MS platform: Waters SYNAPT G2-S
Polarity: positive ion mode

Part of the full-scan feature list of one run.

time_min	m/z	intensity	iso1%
15.70	286.9889	6.6e2	-
15.70	787.6122	6.6e2	-
15.70	785.6577	6.1e2	-
15.70	192.9802	5.9e2	-
15.70	182.1901	5.9e2	-
15.70	740.6726	4.8e2	-
15.76	799.6737	1.1e3	-
15.76	801.6324	1.0e3	-
15.76	787.6691	8.7e2	-
15.76	773.6589	8.7e2	-
15.76	847.7423	8.2e2	-
15.76	235.9132	7.1e2	-
15.76	265.0195	6.5e2	-
15.76	268.9969	6.4e2	-
15.76	832.7394	5.7e2	-
15.76	210.9907	5.7e2	-
15.81	806.7192	1.3e3	35
15.81	839.7025	1.2e3	-
15.81	343.0148	1.1e3	-
15.81	549.4849	1.1e3	-
15.81	751.2348	1.1e3	-
15.81	291.9935	9.1e2	-
15.81	813.6930	8.7e2	-
15.81	833.7326	7.5e2	-
15.81	418.0328	5.7e2	-
15.81	122.9803	5.4e2	-
15.81	789.6474	5.3e2	-
15.81	191.0008	5.0e2	-
15.81	307.2005	4.7e2	-
15.81	153.8603	3.5e2	-
15.81	254.9760	3.3e2	-
15.89	537.4861	1.1e3	45
15.89	371.1010	9.9e2	-
15.89	209.9149	9.5e2	-
15.89	211.9130	8.8e2	-
15.89	120.9827	8.3e2	-
15.89	788.6846	6.4e2	-
15.89	191.0553	6.3e2	-
15.89	269.9772	6.3e2	-
15.89	252.9389	5.7e2	-
15.89	170.1182	5.5e2	-
15.89	223.0275	5.4e2	-
15.89	301.0039	5.2e2	-
15.89	290.0151	5.0e2	-
15.89	354.2840	5.0e2	-
15.89	601.5169	4.2e2	-
15.89	283.0296	3.8e2	-
15.95	577.5158	1.3e3	32
15.95	523.4685	1.1e3	-
15.95	841.7232	1.0e3	-
15.95	358.0120	9.3e2	-
15.95	603.5340	8.3e2	-
15.95	233.9142	7.0e2	-
15.95	224.1650	5.7e2	-
15.95	401.9837	5.3e2	-
15.95	103.0761	4.7e2	-
16.03	565.5145	7.9e2	-
16.03	208.0324	6.1e2	-
16.03	179.0357	5.7e2	-
16.03	459.4716	5.4e2	-
16.03	308.0264	5.1e2	-
16.03	372.1007	4.4e2	-
16.03	176.8755	4.3e2	-
16.03	451.3634	3.9e2	-
16.09	797.7315	1.2e3	-
16.09	838.2273	7.4e2	-
16.09	149.0446	6.1e2	-
16.09	579.5308	5.8e2	-
16.09	359.0125	5.5e2	-
16.17	843.7373	9.1e2	62
16.17	238.1797	6.2e2	-
16.23	223.0627	7.6e2	-
16.23	668.6196	5.1e2	-
16.23	299.0441	4.8e2	-
16.23	416.9783	4.8e2	-
16.23	269.9666	3.9e2	-
16.29	512.4149	8.5e2	-
16.29	829.6604	8.0e2	-
16.29	248.0584	7.4e2	-
16.29	237.1597	6.5e2	-
16.29	817.6713	6.2e2	-
16.29	328.2102	5.6e2	-
16.29	147.0657	5.4e2	-
16.29	520.1387	4.7e2	-
16.37	522.5969	1.2e3	-
16.37	820.7390	8.0e2	-
16.37	199.1801	6.1e2	-
16.37	210.1688	5.4e2	-
16.37	666.6390	3.5e2	-
16.43	182.1905	8.9e2	-
16.43	710.2101	7.1e2	-
16.43	457.2706	5.8e2	-
16.43	441.2960	4.9e2	-
16.43	270.9750	4.8e2	-
16.43	125.0607	3.0e2	-
16.51	297.2169	9.2e2	-
16.51	696.6458	5.8e2	-
16.51	779.1529	5.8e2	-
16.51	776.2262	4.2e2	-
16.56	358.0670	8.6e2	-
16.56	149.0600	8.0e2	-
16.56	786.5981	5.5e2	-
16.56	441.3207	4.8e2	-
16.56	430.2390	3.5e2	-
16.64	722.4973	8.5e2	-
16.64	195.1229	8.1e2	-
16.64	505.1041	7.4e2	-
16.64	764.5324	6.6e2	-
16.64	725.2243	5.7e2	-
16.64	521.1361	5.4e2	-
16.64	179.1190	5.2e2	-
16.64	705.1319	5.0e2	-
16.64	523.4714	4.9e2	-
16.70	152.1071	9.2e2	-
16.70	282.9929	6.7e2	-
16.70	281.1878	4.1e2	-
16.70	211.1802	3.7e2	-
16.70	607.3874	3.5e2	-
16.70	182.1174	3.5e2	-
16.76	722.5139	1.1e3	-
16.76	522.5897	6.9e2	-
16.76	224.1646	5.8e2	-
16.76	195.1125	5.7e2	-
16.76	788.6125	5.2e2	-
16.76	207.1219	4.3e2	-
16.76	158.1909	3.7e2	-
16.76	311.2676	3.2e2	-
16.76	811.7662	2.8e2	-
16.84	802.2347	1.1e3	-
16.84	251.0473	7.5e2	-
16.84	308.0240	6.7e2	-
16.84	228.1025	5.1e2	-
16.84	286.9879	5.0e2	-
16.84	253.1429	4.8e2	-
16.84	727.2259	4.5e2	-
16.84	754.6871	3.6e2	-
16.84	427.3869	3.5e2	-
16.84	284.0502	3.5e2	-
16.84	167.1167	3.1e2	-
16.84	191.1186	2.9e2	-
16.90	170.1370	8.3e2	-
16.90	539.1620	7.9e2	-
16.90	280.0962	7.2e2	-
16.90	843.6819	7.1e2	-
16.90	170.1171	6.3e2	-
16.90	795.7183	5.9e2	-
16.90	546.3981	5.1e2	-
16.90	261.1966	4.9e2	-
16.90	254.1381	4.2e2	-
16.90	834.7366	3.8e2	-
16.90	797.6275	3.4e2	-
16.98	138.0917	1.2e3	-
16.98	837.7544	9.0e2	-
16.98	283.1779	5.7e2	-
16.98	173.0783	5.2e2	-
16.98	318.2800	5.1e2	-
16.98	254.9755	4.1e2	-
16.98	305.1857	3.9e2	-
16.98	139.9148	3.5e2	-
16.98	846.7564	3.5e2	-
17.04	556.4395	7.4e2	-
17.04	224.1294	6.8e2	-
17.04	262.1792	5.8e2	-
17.04	693.1859	5.0e2	-
17.04	241.2351	4.9e2	-
17.04	672.5244	4.9e2	-
17.04	651.1435	4.7e2	-
17.04	236.2009	4.6e2	-
17.04	831.6666	4.1e2	-
17.04	325.2106	4.1e2	-
17.04	253.1912	3.7e2	-
17.12	838.2327	1.1e3	-
17.12	615.1816	8.3e2	-
17.12	520.1380	5.6e2	-
17.12	787.5904	4.9e2	-
17.12	490.0530	4.9e2	-
17.12	584.4699	4.8e2	-
17.12	792.6663	4.8e2	-
17.12	154.1231	4.6e2	-
17.12	193.1697	4.3e2	-
17.12	766.6877	4.0e2	-
17.18	242.2837	1.0e3	-
17.18	181.1335	7.8e2	-
17.18	512.4177	6.0e2	-
17.18	212.1644	5.6e2	-
17.18	577.1253	5.6e2	-
17.18	252.1958	5.2e2	-
17.18	118.0654	5.1e2	-
17.18	590.4230	4.7e2	-
17.18	693.1673	4.6e2	-
17.18	823.7367	4.5e2	-
17.18	846.7457	3.5e2	-
17.24	371.2247	1.1e3	-
17.24	284.0254	9.5e2	-
17.24	372.0650	8.4e2	-
17.24	373.0613	5.6e2	-
17.24	728.5896	3.9e2	-
17.24	836.7427	3.6e2	-
17.32	838.2423	7.9e2	-
17.32	608.3858	6.3e2	-
17.32	311.2046	5.4e2	-
17.32	430.0831	5.4e2	-
17.32	415.2533	5.3e2	-
17.32	198.9900	4.9e2	-
17.32	283.2624	4.2e2	-
17.32	847.7538	4.0e2	-
17.32	124.1129	3.9e2	-
17.32	194.1172	3.8e2	-
17.38	195.1567	1.2e3	-
17.38	177.1122	1.0e3	-
17.38	102.0918	1.0e3	-
17.38	290.1748	7.5e2	-
17.38	820.7379	6.2e2	-
17.38	223.0647	6.2e2	-
17.38	220.1698	5.9e2	-
17.38	537.4871	5.4e2	-
17.38	401.2349	4.0e2	-
17.38	311.2676	3.6e2	-
17.38	247.1799	3.4e2	-
17.46	750.5173	1.1e3	41
17.46	346.3095	1.1e3	-
17.46	309.2166	1.1e3	-
17.46	504.1069	9.8e2	-
17.46	224.1278	9.1e2	-
17.46	167.1563	5.6e2	-
17.46	652.4101	5.4e2	-
17.46	839.2288	4.5e2	-
17.46	814.6275	4.3e2	-
17.46	295.2075	3.7e2	-
17.46	372.1023	3.4e2	-
17.51	539.1615	1.1e3	-
17.51	290.0139	5.3e2	-
17.51	227.2008	4.9e2	-
17.51	236.1643	4.8e2	-
17.51	359.0097	4.7e2	-
17.51	459.2819	4.7e2	-
17.51	181.1585	4.6e2	-
17.51	694.1809	4.3e2	-
17.51	838.7581	4.3e2	-
17.51	223.0262	3.8e2	-
17.51	305.1553	3.6e2	-
17.51	170.1289	3.0e2	-
17.59	664.4460	1.1e3	-
17.59	407.3362	5.9e2	-
17.59	127.0731	5.8e2	-
17.59	788.6052	4.7e2	-
17.59	355.2172	4.5e2	-
17.59	402.3567	3.5e2	-
17.65	824.7476	8.1e2	-
17.65	764.2008	5.4e2	-
17.65	187.1257	4.3e2	-
17.65	298.0486	4.2e2	-
17.65	221.1374	3.8e2	-
17.65	209.0289	3.8e2	-
17.65	281.0124	3.3e2	-
17.65	196.1701	2.7e2	-
17.71	219.1867	1.1e3	-
17.71	432.2766	7.1e2	-
17.71	690.1938	7.1e2	-
17.71	225.1594	5.3e2	-
17.71	608.3805	5.0e2	-
17.71	369.4264	4.0e2	-
17.71	191.0010	4.0e2	-
17.71	781.7046	3.9e2	-
17.71	457.2659	3.5e2	-
17.71	111.0920	3.4e2	-
17.79	519.1361	1.0e3	-
17.79	210.1827	7.4e2	-
17.79	380.2942	7.0e2	-
17.79	512.4115	6.7e2	-
17.79	477.2990	5.6e2	-
17.79	376.3562	4.4e2	-
17.79	665.4576	4.1e2	-
17.79	252.2065	4.1e2	-
17.85	294.2061	8.8e2	-
17.85	151.0967	7.3e2	-
17.85	804.2404	5.9e2	-
17.85	496.4190	4.4e2	-
17.85	381.2508	3.0e2	-
17.93	710.2030	1.2e3	52
17.93	796.7300	8.9e2	-
17.93	848.7668	8.0e2	-
17.93	363.3097	6.8e2	-
17.93	388.2522	5.0e2	-
17.93	787.6019	4.6e2	-
17.93	823.7621	4.6e2	-
17.93	166.1087	3.9e2	-
17.93	552.6312	3.6e2	-
17.93	299.0416	3.4e2	-
17.93	540.1590	3.3e2	-
17.93	210.1693	3.3e2	-
17.99	327.0773	1.1e3	-
17.99	209.0117	1.0e3	-
17.99	292.1903	7.4e2	-
17.99	105.0341	7.4e2	-
17.99	845.6846	6.8e2	-
17.99	600.4646	6.2e2	-
17.99	809.7257	6.1e2	-
17.99	308.0260	5.5e2	-
17.99	149.0451	5.4e2	-
17.99	808.7209	5.2e2	-
17.99	207.1856	5.1e2	-
17.99	347.3138	5.0e2	-
17.99	351.0962	4.7e2	-
17.99	297.0195	4.5e2	-
17.99	301.0044	3.8e2	-
17.99	184.1698	3.7e2	-
17.99	238.2026	2.8e2	-
18.07	206.1174	1.3e3	-
18.07	369.3830	1.1e3	-
18.07	237.0785	7.1e2	-
18.07	280.1895	6.0e2	-
18.07	821.7395	5.9e2	-
18.07	846.7449	4.8e2	-
18.07	164.1068	4.7e2	-
18.07	264.1947	4.0e2	-
18.07	521.1329	3.7e2	-
18.07	268.2990	3.5e2	-
18.13	786.5922	7.8e2	-
18.13	723.5090	7.7e2	-
18.13	835.7423	7.2e2	-
18.13	241.2707	6.0e2	-
18.13	195.1153	5.8e2	-
18.13	668.6181	5.4e2	-
18.13	281.1858	3.9e2	-
18.13	810.6916	3.9e2	-
18.13	490.0563	3.8e2	-
18.13	751.5303	3.5e2	-
18.13	451.3602	3.3e2	-
18.19	199.1803	1.0e3	-
18.19	227.1803	6.4e2	-
18.19	797.7317	5.3e2	-
18.19	236.2015	4.5e2	-
18.19	603.5308	4.3e2	-
18.19	792.7011	4.0e2	-
18.27	283.1747	1.2e3	-
18.27	166.1592	9.8e2	-
18.27	556.4397	7.5e2	-
18.27	415.2525	7.2e2	-
18.27	225.1961	6.2e2	-
18.27	432.2789	6.0e2	-
18.27	688.5162	5.7e2	-
18.27	607.3902	4.4e2	-
18.27	502.3721	3.9e2	-
18.27	253.1894	3.8e2	-
18.27	424.3596	3.4e2	-
18.33	239.1478	9.4e2	-
18.33	323.1952	8.4e2	-
18.33	615.1759	7.0e2	-
18.33	564.3572	6.6e2	-
18.33	614.4794	5.1e2	-
18.33	430.3869	4.8e2	-
18.33	127.0734	4.8e2	-
18.41	363.3121	8.4e2	-
18.41	261.1957	7.0e2	-
18.41	476.3050	5.9e2	-
18.41	296.2941	5.0e2	-
18.41	540.4447	4.7e2	-
18.41	833.7320	3.2e2	-
18.41	355.2176	3.2e2	-
18.41	757.3308	3.0e2	-
18.46	102.0927	9.0e2	-
18.46	224.0594	6.9e2	-
18.46	259.2818	5.3e2	-
18.46	162.0914	5.2e2	-
18.46	298.0457	4.7e2	-
18.46	344.9889	3.9e2	-
18.46	123.0551	3.9e2	-
18.46	760.5749	3.8e2	-
18.46	165.1387	3.3e2	-
18.54	794.7159	8.2e2	-
18.54	849.7719	7.9e2	-
18.54	322.2116	7.4e2	-
18.54	690.2012	5.9e2	-
18.54	184.1811	4.3e2	-
18.54	754.6260	4.0e2	-
18.54	783.7250	3.5e2	-
18.54	101.0603	3.5e2	-
18.60	664.4587	1.1e3	-
18.60	371.2268	1.0e3	-
18.60	237.2319	8.5e2	-
18.60	786.5991	6.8e2	-
18.60	341.3516	6.4e2	-
18.60	297.2170	6.1e2	-
18.60	476.3084	4.3e2	-
18.60	191.0541	4.2e2	-
18.60	843.6809	4.1e2	-
18.60	401.9837	4.1e2	-
18.66	354.2844	7.3e2	-
18.66	489.0543	6.7e2	-
18.66	320.2938	5.9e2	-
18.66	277.1908	4.4e2	-
18.66	728.5939	4.2e2	-
18.66	839.7767	3.9e2	-
18.66	584.4741	3.8e2	-
18.66	828.2609	3.5e2	-
18.66	221.1389	3.3e2	-
18.74	372.0631	7.4e2	-
18.74	782.7192	6.8e2	-
18.74	228.1016	6.6e2	-
